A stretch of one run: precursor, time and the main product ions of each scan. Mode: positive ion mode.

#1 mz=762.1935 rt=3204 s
ions = [(719.479,474),(621.580,519),(447.119,184),(373.059,298),(371.059,316),(357.027,277),(355.062,218),(186.002,243),(185.053,354),(184.020,999)]

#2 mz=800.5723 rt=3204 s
ions = [(783.638,42),(782.605,976),(741.517,160),(740.534,131),(659.573,158),(617.559,62),(415.375,45),(184.025,999)]

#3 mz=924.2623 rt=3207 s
ions = [(889.266,999),(888.516,157),(577.136,85),(503.132,116),(445.181,169),(429.105,800),(371.164,275),(355.003,448),(341.091,164),(280.982,92)]

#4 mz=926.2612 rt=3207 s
ions = [(891.239,999),(784.646,123),(732.638,158),(431.084,340),(430.161,202),(429.069,370),(372.058,122),(371.144,130),(357.132,118),(355.113,265)]

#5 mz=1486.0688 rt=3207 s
ions = [(808.652,601),(796.606,999),(784.646,486),(782.724,396),(780.629,419),(720.569,343),(704.534,450),(702.585,653),(690.457,612),(678.578,410)]

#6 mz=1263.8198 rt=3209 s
ions = [(1122.898,401),(991.624,275),(956.798,386),(955.904,999),(954.906,338),(784.723,564),(783.608,231),(613.729,361),(612.728,206),(480.353,424)]

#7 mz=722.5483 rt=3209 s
ions = [(186.076,105),(185.075,226),(184.072,999),(124.999,30)]

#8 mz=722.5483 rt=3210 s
ions = [(704.573,242),(581.608,41),(365.184,40),(364.227,999),(362.243,583),(361.414,33),(359.238,260),(186.094,87),(185.047,216),(184.026,671)]

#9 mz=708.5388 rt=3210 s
ions = [(708.539,30),(186.076,122),(185.076,249),(184.072,999)]

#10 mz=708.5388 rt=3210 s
ions = [(186.035,115),(185.007,303),(184.022,999)]

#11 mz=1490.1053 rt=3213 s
ions = [(786.586,652),(785.585,999),(784.600,523),(759.570,558),(758.554,378),(734.596,389),(733.529,571),(732.533,388),(707.662,823),(706.565,623)]

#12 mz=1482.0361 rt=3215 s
ions = [(805.767,220),(792.611,281),(791.628,781),(790.705,751),(767.578,431),(693.615,481),(692.679,999),(691.501,306),(626.671,274),(625.504,236)]

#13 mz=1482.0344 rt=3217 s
ions = [(973.596,141),(804.714,163),(791.632,307),(790.610,982),(766.561,210),(706.526,187),(692.553,999),(691.692,150),(690.694,192),(625.661,274)]

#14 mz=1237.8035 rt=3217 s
ions = [(1097.912,373),(1075.639,263),(930.757,999),(929.712,461),(784.604,246),(768.893,349),(758.767,508),(605.789,357),(588.652,507),(480.406,249)]

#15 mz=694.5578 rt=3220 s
ions = [(694.560,34),(186.076,122),(185.076,263),(184.072,999)]

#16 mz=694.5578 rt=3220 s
ions = [(185.980,123),(184.963,281),(183.993,999)]

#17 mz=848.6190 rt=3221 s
ions = [(830.632,418),(790.642,117),(789.607,284),(788.533,999),(688.476,82),(663.460,96),(625.518,438),(564.301,190),(197.996,109),(183.984,623)]

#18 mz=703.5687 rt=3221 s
ions = [(687.546,83),(686.612,117),(563.466,80),(385.355,80),(359.197,81),(185.010,138),(183.975,999)]

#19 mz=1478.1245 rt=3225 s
ions = [(786.566,539),(785.582,766),(784.597,428),(758.592,291),(746.552,777),(732.622,586),(720.627,148),(694.531,490),(693.536,999),(692.555,602)]

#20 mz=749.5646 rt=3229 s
ions = [(731.551,317),(389.255,214),(388.266,193),(386.290,337),(385.285,206),(365.254,687),(364.265,759),(186.061,230),(185.049,351),(184.054,999)]

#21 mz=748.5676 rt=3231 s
ions = [(730.534,118),(624.524,58),(390.294,50),(388.269,121),(385.256,175),(364.260,473),(362.259,33),(186.067,123),(184.996,272),(184.045,999)]

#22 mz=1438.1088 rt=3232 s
ions = [(1379.167,62),(929.669,111),(760.706,126),(746.581,661),(732.560,62),(706.598,125),(692.578,999)]

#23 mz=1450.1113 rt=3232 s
ions = [(1391.043,33),(941.542,115),(875.639,39),(772.557,144),(759.450,39),(758.521,717),(706.631,104),(692.522,999)]

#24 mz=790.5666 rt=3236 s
ions = [(649.542,266),(605.591,999),(550.359,131),(184.027,824)]

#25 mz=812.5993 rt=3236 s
ions = [(794.706,85),(753.467,261),(671.685,67),(627.537,68),(185.984,67),(184.988,248),(184.004,999)]

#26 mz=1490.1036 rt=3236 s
ions = [(1431.028,59),(967.725,62),(889.670,44),(798.703,139),(784.593,999),(758.607,125),(732.635,106),(720.615,97),(706.549,739)]

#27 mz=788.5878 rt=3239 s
ions = [(647.496,65),(187.080,72),(186.076,306),(185.076,313),(184.072,999),(124.999,40)]

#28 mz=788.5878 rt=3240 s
ions = [(770.671,61),(745.514,498),(729.495,830),(665.569,43),(647.533,521),(605.552,38),(187.018,87),(186.001,392),(184.984,414),(184.042,999)]

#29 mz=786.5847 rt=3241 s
ions = [(185.989,105),(184.977,295),(183.991,999)]

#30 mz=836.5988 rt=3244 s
ions = [(651.547,168),(186.058,123),(184.994,286),(184.035,999)]

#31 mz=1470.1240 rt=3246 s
ions = [(1411.117,50),(919.722,40),(918.687,61),(917.836,31),(750.599,84),(749.618,144),(748.675,93),(736.593,539),(735.605,999),(734.600,596)]

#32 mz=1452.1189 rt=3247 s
ions = [(1393.125,59),(917.629,100),(748.599,137),(736.580,61),(735.587,120),(734.592,648),(732.626,120),(718.590,999),(717.622,113),(716.589,48)]

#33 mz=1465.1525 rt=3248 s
ions = [(917.638,999),(916.943,57),(748.615,89),(734.574,839),(731.613,600)]

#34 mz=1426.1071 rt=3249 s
ions = [(1366.906,52),(917.590,85),(875.671,33),(748.579,124),(734.561,707),(706.584,104),(692.548,999)]

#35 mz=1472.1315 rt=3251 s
ions = [(186.076,115),(185.076,221),(184.072,999),(124.999,48)]

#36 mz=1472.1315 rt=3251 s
ions = [(1413.108,73),(920.617,70),(751.632,117),(750.621,173),(749.629,92),(738.611,266),(737.612,848),(736.591,999),(735.615,706),(734.697,311)]

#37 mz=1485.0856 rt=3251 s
ions = [(793.780,355),(781.688,182),(767.720,536),(766.696,560),(750.744,464),(735.676,209),(734.582,184),(719.686,469),(718.571,999),(693.587,171)]

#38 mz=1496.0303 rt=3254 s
ions = [(984.662,288),(883.622,268),(762.589,792),(761.568,999),(760.674,317),(759.675,550),(736.661,734),(735.597,555),(734.740,350),(478.103,220)]

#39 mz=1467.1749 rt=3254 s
ions = [(1283.868,144),(919.789,752),(918.812,842),(746.816,312),(736.710,182),(735.731,999),(734.721,716),(733.515,395),(732.667,913),(731.599,853)]

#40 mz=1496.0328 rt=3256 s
ions = [(1439.509,271),(1257.720,164),(1130.652,999),(949.499,228),(781.510,133),(767.626,455),(766.652,481),(763.825,165),(760.560,110),(731.867,500)]

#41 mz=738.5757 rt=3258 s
ions = [(187.080,90),(186.076,470),(185.076,409),(184.072,999),(124.999,35)]

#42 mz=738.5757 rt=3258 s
ions = [(188.048,46),(187.059,141),(186.039,542),(185.051,486),(184.023,999)]

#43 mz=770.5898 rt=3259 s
ions = [(727.500,999),(647.568,94),(629.611,147),(505.272,75),(386.310,76),(186.017,68),(184.997,254),(184.027,688)]

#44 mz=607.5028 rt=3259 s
ions = [(590.566,162),(589.535,104),(551.371,243),(495.304,43),(309.247,46),(291.267,37),(279.867,59),(279.216,999),(267.246,48),(261.286,66)]

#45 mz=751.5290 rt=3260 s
ions = [(733.514,524),(388.349,218),(387.320,426),(386.228,297),(385.206,126),(367.274,357),(366.232,923),(365.194,999),(364.267,512),(184.044,108)]

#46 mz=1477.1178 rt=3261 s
ions = [(1417.963,123),(926.576,77),(918.730,73),(757.682,140),(756.651,119),(749.672,115),(743.630,999),(742.562,876),(735.559,687),(734.559,858)]

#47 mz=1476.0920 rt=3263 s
ions = [(1417.076,70),(925.728,57),(917.546,128),(756.588,106),(748.641,162),(742.684,926),(735.700,31),(734.591,999)]

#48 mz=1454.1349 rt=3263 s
ions = [(750.614,123),(748.620,145),(736.723,322),(735.648,714),(734.618,952),(733.686,158),(732.555,122),(720.607,805),(719.540,999),(718.567,786)]

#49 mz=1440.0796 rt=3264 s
ions = [(1381.012,78),(917.702,46),(889.765,42),(748.640,121),(735.397,70),(734.574,987),(720.594,121),(706.558,999),(705.624,50)]

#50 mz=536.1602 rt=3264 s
ions = [(415.034,92),(359.026,126),(344.974,356),(299.060,999),(281.049,497),(239.093,68),(225.041,101),(221.083,104),(167.054,226),(149.044,580)]

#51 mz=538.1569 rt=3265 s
ions = [(417.032,661),(346.971,288),(301.057,999),(300.060,357),(299.060,845),(283.046,477),(282.050,205),(281.049,426),(167.054,259),(149.044,680)]

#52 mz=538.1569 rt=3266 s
ions = [(521.092,999),(505.107,357),(283.032,138),(282.004,45),(281.013,78)]

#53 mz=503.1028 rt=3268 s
ions = [(415.034,404),(359.025,255),(344.974,574),(341.014,88),(299.060,997),(281.049,439),(239.094,114),(221.083,168),(167.054,362),(149.044,999)]

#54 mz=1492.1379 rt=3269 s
ions = [(1434.104,107),(773.732,143),(772.667,80),(759.632,999),(758.609,606),(757.853,91),(749.618,120),(748.657,80),(735.671,955),(734.580,780)]

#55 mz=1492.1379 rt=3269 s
ions = [(1433.041,38),(941.668,46),(772.659,145),(758.650,999),(757.578,123),(756.671,72),(748.548,129),(734.579,727)]

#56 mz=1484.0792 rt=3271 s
ions = [(1425.109,137),(768.796,78),(762.718,60),(750.655,999),(749.609,483),(748.555,431),(742.651,74),(736.854,75),(734.656,294)]

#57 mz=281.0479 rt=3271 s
ions = [(281.049,999),(266.998,16),(265.018,65),(251.000,6)]

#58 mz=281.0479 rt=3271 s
ions = [(263.276,999),(235.284,416),(227.110,124),(221.119,232),(184.096,114),(156.182,356),(145.999,153),(133.002,102),(111.848,80),(95.038,93)]

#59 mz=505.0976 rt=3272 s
ions = [(417.031,289),(361.024,199),(346.971,500),(301.057,550),(299.060,484),(283.047,270),(281.049,261),(167.054,467),(151.040,309),(149.044,999)]

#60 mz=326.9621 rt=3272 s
ions = [(326.963,999),(311.940,28),(296.915,9),(98.984,14)]

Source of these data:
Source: Mus musculus
Strain: C57BL/6J
Method: LC-MS/MS lipidomics, HSS T3 column, Velos Orbitrap, positive mode
Material: lung
Data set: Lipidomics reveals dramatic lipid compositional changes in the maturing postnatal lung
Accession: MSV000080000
